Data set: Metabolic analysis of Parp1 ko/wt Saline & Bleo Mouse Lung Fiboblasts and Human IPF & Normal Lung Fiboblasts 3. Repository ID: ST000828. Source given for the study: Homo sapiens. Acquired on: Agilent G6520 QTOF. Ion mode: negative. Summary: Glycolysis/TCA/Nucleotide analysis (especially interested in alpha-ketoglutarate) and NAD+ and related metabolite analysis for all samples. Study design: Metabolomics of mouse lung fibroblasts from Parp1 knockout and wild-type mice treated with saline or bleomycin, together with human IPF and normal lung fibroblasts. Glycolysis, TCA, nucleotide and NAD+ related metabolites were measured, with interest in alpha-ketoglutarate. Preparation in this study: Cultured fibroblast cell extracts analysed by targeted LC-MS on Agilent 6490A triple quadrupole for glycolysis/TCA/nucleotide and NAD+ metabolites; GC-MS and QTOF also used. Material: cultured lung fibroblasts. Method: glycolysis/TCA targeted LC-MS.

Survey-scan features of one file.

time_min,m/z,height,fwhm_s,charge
12.13,239.102,7.6e2,18,-
12.13,253.214,7.4e2,9,-
12.15,959.985,2.6e3,12,-
12.15,222.936,1.3e3,37,-
12.15,939.992,1.2e3,18,-
12.15,255.105,1.1e3,8,-
12.15,614.980,9.8e2,57,-
12.15,307.025,9.4e2,21,-
12.15,291.005,8.0e2,16,-
12.15,890.860,7.3e2,14,-
12.15,280.895,7.2e2,23,-
12.17,402.979,2.8e3,72,-
12.17,386.942,2.5e3,89,-
12.17,634.032,1.0e3,13,-
12.17,532.980,9.5e2,77,-
12.17,235.178,9.1e2,13,-
12.18,171.136,1.2e3,13,-
12.18,668.928,9.3e2,14,-
12.18,373.009,9.2e2,23,-
12.18,316.886,7.8e2,8,-
12.20,340.981,1.1e3,12,-
12.20,486.973,8.3e2,48,-
12.20,314.894,7.4e2,23,-
12.22,422.988,1.1e3,19,-
12.22,832.891,8.1e2,9,-
12.22,217.118,7.7e2,15,-
12.23,193.053,2.4e3,61,-
12.23,176.044,1.8e3,58,-
12.23,984.013,9.2e2,7,-
12.23,298.924,8.5e2,23,-
12.23,337.234,7.2e2,68,-
12.25,255.108,1.1e3,26,-
12.25,261.057,1.0e3,6,-
12.25,1063.016,7.1e2,44,-
12.27,217.008,3.1e3,11,-
12.27,225.092,1.1e3,8,-
12.27,772.954,1.0e3,9,-
12.27,812.897,7.4e2,24,-
12.28,296.930,8.2e2,11,-
12.30,263.053,1.5e3,18,-
12.30,257.046,1.3e3,52,-
12.30,504.968,1.1e3,9,-
12.30,797.032,9.6e2,18,-
12.30,388.941,9.5e2,47,-
12.30,121.030,8.3e2,8,-
12.30,511.324,7.4e2,26,-
12.32,796.949,1.3e3,6,-
12.32,249.035,1.2e3,29,-
12.32,444.897,1.1e3,15,-
12.32,494.300,9.3e2,48,-
12.32,584.857,8.0e2,12,-
12.32,177.036,7.2e2,7,-
12.33,334.132,7.8e2,14,-
12.33,607.380,7.3e2,34,-
12.35,363.064,1.1e3,27,-
12.35,235.179,8.6e2,61,-
12.35,346.019,7.6e2,54,-
12.37,340.988,1.3e3,39,-
12.37,460.936,9.3e2,39,-
12.37,227.203,8.4e2,11,-
12.37,634.939,7.3e2,24,-
12.38,173.104,1.8e3,63,-
12.38,296.926,1.1e3,17,-
12.40,468.944,2.1e3,44,-
12.40,444.901,1.0e3,44,-
12.40,533.088,8.6e2,12,-
12.40,453.089,8.6e2,6,-
12.42,984.008,9.4e2,10,-
12.42,755.984,7.6e2,19,-
12.43,508.940,1.0e3,9,-
12.43,672.941,9.7e2,14,-
12.45,258.985,7.3e2,5,-
12.47,263.012,2.6e3,64,-
12.47,263.052,1.4e3,15,-
12.47,608.902,1.2e3,19,-
12.47,533.093,1.1e3,11,-
12.47,192.986,8.0e2,12,-
12.48,526.903,1.1e3,37,-
12.48,171.023,9.9e2,6,-
12.48,480.946,9.2e2,22,-
12.48,584.930,9.2e2,13,-
12.48,487.286,8.5e2,27,-
12.48,299.011,8.1e2,11,-
12.50,328.983,2.9e3,99,-
12.52,261.058,1.3e3,27,-
12.52,468.110,8.2e2,25,-
12.52,796.950,7.7e2,9,-
12.52,529.287,7.4e2,29,-
12.53,469.093,2.2e3,32,-
12.53,772.986,7.2e2,10,-
12.55,249.034,1.5e3,6,-
12.55,246.048,1.4e3,14,-
12.57,378.938,9.0e2,31,-
12.57,306.935,7.2e2,14,-
12.58,246.045,1.9e3,8,-
12.58,284.267,1.2e3,55,-
12.58,590.945,8.7e2,18,-
12.58,404.968,7.9e2,12,-
12.60,420.943,1.4e3,7,-
12.60,715.025,1.1e3,9,-
